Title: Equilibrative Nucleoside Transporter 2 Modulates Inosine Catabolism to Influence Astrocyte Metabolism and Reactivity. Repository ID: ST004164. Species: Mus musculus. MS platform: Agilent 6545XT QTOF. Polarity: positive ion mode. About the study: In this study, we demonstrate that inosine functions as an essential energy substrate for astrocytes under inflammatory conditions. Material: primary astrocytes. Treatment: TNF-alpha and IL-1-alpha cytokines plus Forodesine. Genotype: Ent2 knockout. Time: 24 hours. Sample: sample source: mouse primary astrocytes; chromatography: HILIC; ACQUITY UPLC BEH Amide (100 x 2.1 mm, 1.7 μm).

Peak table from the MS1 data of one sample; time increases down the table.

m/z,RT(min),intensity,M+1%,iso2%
146.926,13.82,3.1e2,-,-
119.086,13.83,3.0e2,-,-
85.065,13.83,2.6e2,-,-
55.054,13.84,3.3e2,-,-
234.917,13.85,2.7e2,-,-
463.316,13.86,2.5e2,-,-
143.117,13.86,4.9e2,-,-
222.112,13.86,3.2e2,-,-
183.102,13.87,3.2e2,-,-
393.285,13.88,3.5e2,-,-
214.179,13.90,3.2e2,-,-
142.122,13.90,2.8e2,-,-
181.123,13.91,2.6e2,-,-
105.954,13.95,3.0e2,-,-
234.917,13.96,2.6e2,-,-
91.054,13.97,3.3e2,-,-
77.038,13.97,3.0e2,-,-
253.227,13.98,4.0e2,-,-
139.075,14.00,4.0e2,-,-
162.899,14.00,3.6e2,-,-
122.096,14.01,3.0e2,-,-
169.085,14.05,3.8e2,-,-
112.095,14.06,3.5e2,-,-
93.070,14.06,3.1e2,-,-
74.096,14.08,7.0e2,-,-
124.076,14.10,4.1e2,-,-
399.346,14.10,2.9e2,-,-
372.829,14.10,2.5e2,-,-
234.917,14.11,3.2e2,-,-
82.065,14.11,3.1e2,-,-
77.038,14.12,2.8e2,-,-
82.914,14.16,3.3e2,-,-
129.102,14.16,9.0e2,-,-
290.883,14.18,4.2e2,-,-
78.956,14.18,2.6e2,-,-
485.429,14.19,3.2e2,-,-
393.285,14.20,3.3e2,-,-
143.117,14.21,3.1e2,-,-
146.926,14.21,2.8e2,-,-
91.054,14.22,2.9e2,-,-
82.914,14.27,3.4e2,-,-
122.096,14.27,3.2e2,-,-
124.086,14.28,3.9e2,-,-
82.065,14.28,3.2e2,-,-
158.012,14.28,2.8e2,-,-
399.346,14.29,3.4e2,-,-
153.138,14.32,3.0e2,-,-
78.956,14.32,2.5e2,-,-
143.118,14.34,3.1e2,-,-
109.076,14.34,3.1e2,-,-
149.023,14.38,3.0e2,-,-
288.289,14.39,2.9e2,-,-
184.180,14.39,2.7e2,-,-
152.070,14.39,2.6e2,-,-
126.022,14.40,2.5e2,-,-
153.138,14.41,3.8e2,-,-
105.954,14.41,3.3e2,-,-
146.926,14.41,3.0e2,-,-
139.094,14.42,3.4e2,-,-
485.429,14.44,3.5e2,-,-
399.346,14.44,2.9e2,-,-
393.284,14.44,2.6e2,-,-
104.993,14.45,3.5e2,-,-
82.914,14.45,3.1e2,-,-
427.377,14.48,3.9e2,-,-
152.070,14.48,2.9e2,-,-
121.101,14.49,4.0e2,-,-
139.075,14.49,3.3e2,-,-
77.038,14.52,2.6e2,-,-
101.008,14.55,4.2e2,-,-
109.101,14.55,3.1e2,-,-
82.914,14.56,3.0e2,-,-
399.347,14.58,4.0e2,-,-
99.972,14.59,2.7e2,-,-
169.086,14.60,3.6e2,-,-
393.286,14.60,2.4e2,-,-
112.095,14.61,4.3e2,-,-
149.024,14.61,3.7e2,-,-
263.145,14.61,3.5e2,-,-
126.022,14.64,3.6e2,-,-
222.113,14.64,3.0e2,-,-
82.914,14.65,4.0e2,-,-
99.044,14.66,4.8e2,-,-
124.076,14.67,4.2e2,-,-
427.377,14.68,3.5e2,-,-
399.346,14.68,3.3e2,-,-
146.926,14.68,3.2e2,-,-
125.025,14.70,5.0e2,-,-
139.095,14.70,3.3e2,-,-
393.285,14.70,2.5e2,-,-
101.060,14.72,3.5e2,-,-
109.101,14.73,3.1e2,-,-
99.973,14.74,4.5e2,-,-
158.012,14.74,3.3e2,-,-
169.086,14.74,3.2e2,-,-
181.123,14.74,2.2e2,-,-
82.914,14.76,3.1e2,-,-
153.138,14.77,3.8e2,-,-
288.288,14.77,3.0e2,-,-
74.096,14.78,3.4e2,-,-
117.110,14.79,2.9e2,-,-
162.899,14.80,4.3e2,-,-
152.070,14.80,3.5e2,-,-
146.925,14.80,2.8e2,-,-
234.917,14.82,3.2e2,-,-
122.096,14.83,2.9e2,-,-
109.064,14.85,4.2e2,-,-
139.075,14.85,2.4e2,-,-
99.978,14.85,3.1e2,-,-
109.101,14.87,3.6e2,-,-
74.096,14.88,3.6e2,-,-
91.054,14.88,2.8e2,-,-
393.285,14.88,2.7e2,-,-
241.002,14.89,2.9e2,-,-
82.065,14.90,3.9e2,-,-
78.956,14.91,2.9e2,-,-
105.954,14.92,3.7e2,-,-
115.076,14.93,4.3e2,-,-
110.071,14.93,4.2e2,-,-
121.101,14.93,4.1e2,-,-
139.095,14.93,3.1e2,-,-
99.971,14.95,3.1e2,-,-
82.914,14.96,3.5e2,-,-
153.138,14.96,2.9e2,-,-
174.160,14.98,3.2e2,-,-
83.998,14.98,2.6e2,-,-
122.096,14.99,3.3e2,-,-
372.829,15.00,3.7e2,-,-
124.086,15.00,3.6e2,-,-
82.065,15.01,3.1e2,-,-
96.080,15.01,2.7e2,-,-
245.197,15.02,5.9e2,-,-
81.913,15.02,3.6e2,-,-
263.145,15.02,3.4e2,-,-
139.075,15.02,3.3e2,-,-
124.076,15.05,4.5e2,-,-
125.071,15.07,3.8e2,-,-
234.917,15.07,3.4e2,-,-
122.096,15.07,2.9e2,-,-
153.138,15.10,3.1e2,-,-
93.070,15.10,2.6e2,-,-
77.038,15.10,2.9e2,-,-
82.914,15.10,2.6e2,-,-
82.065,15.12,3.9e2,-,-
101.060,15.12,3.5e2,-,-
139.094,15.12,2.5e2,-,-
99.977,15.14,4.3e2,-,-
91.054,15.16,3.3e2,-,-
149.023,15.17,3.7e2,-,-
183.101,15.17,2.2e2,-,-
146.925,15.18,3.4e2,-,-
82.914,15.20,3.7e2,-,-
78.956,15.20,3.7e2,-,-
356.855,15.22,2.6e2,-,-
288.288,15.23,3.1e2,-,-
81.913,15.24,3.2e2,-,-
393.285,15.25,2.9e2,-,-
372.829,15.25,3.3e2,-,-
109.064,15.25,3.1e2,-,-
77.038,15.25,3.1e2,-,-
149.023,15.30,3.7e2,-,-
105.954,15.30,2.9e2,-,-
421.328,15.30,2.8e2,-,-
169.085,15.31,3.8e2,-,-
109.101,15.31,3.4e2,-,-
234.917,15.32,3.7e2,-,-
399.347,15.32,3.3e2,-,-
82.065,15.32,3.0e2,-,-
117.110,15.33,2.9e2,-,-
115.076,15.34,5.0e2,-,-
139.095,15.35,3.5e2,-,-
427.377,15.37,3.5e2,-,-
124.076,15.38,4.4e2,-,-
109.101,15.38,2.7e2,-,-
153.138,15.40,3.5e2,-,-
125.071,15.41,2.9e2,-,-
152.070,15.42,3.9e2,-,-
82.914,15.43,3.9e2,-,-
139.075,15.43,3.9e2,-,-
93.070,15.44,3.4e2,-,-
78.956,15.45,3.7e2,-,-
77.038,15.45,3.0e2,-,-
139.095,15.46,3.5e2,-,-
55.054,15.46,3.1e2,-,-
54.985,15.46,3.1e2,-,-
99.973,15.47,4.8e2,-,-
421.328,15.50,3.3e2,-,-
169.085,15.51,3.6e2,-,-
393.285,15.51,2.8e2,-,-
126.021,15.52,3.3e2,-,-
125.071,15.54,3.8e2,-,-
399.346,15.55,2.7e2,-,-
225.132,15.55,2.7e2,-,-
78.956,15.59,3.2e2,-,-
241.002,15.59,2.8e2,-,-
288.288,15.59,3.1e2,-,-
109.064,15.61,3.1e2,-,-
153.138,15.63,3.2e2,-,-
234.917,15.63,3.2e2,-,-
174.160,15.63,2.6e2,-,-
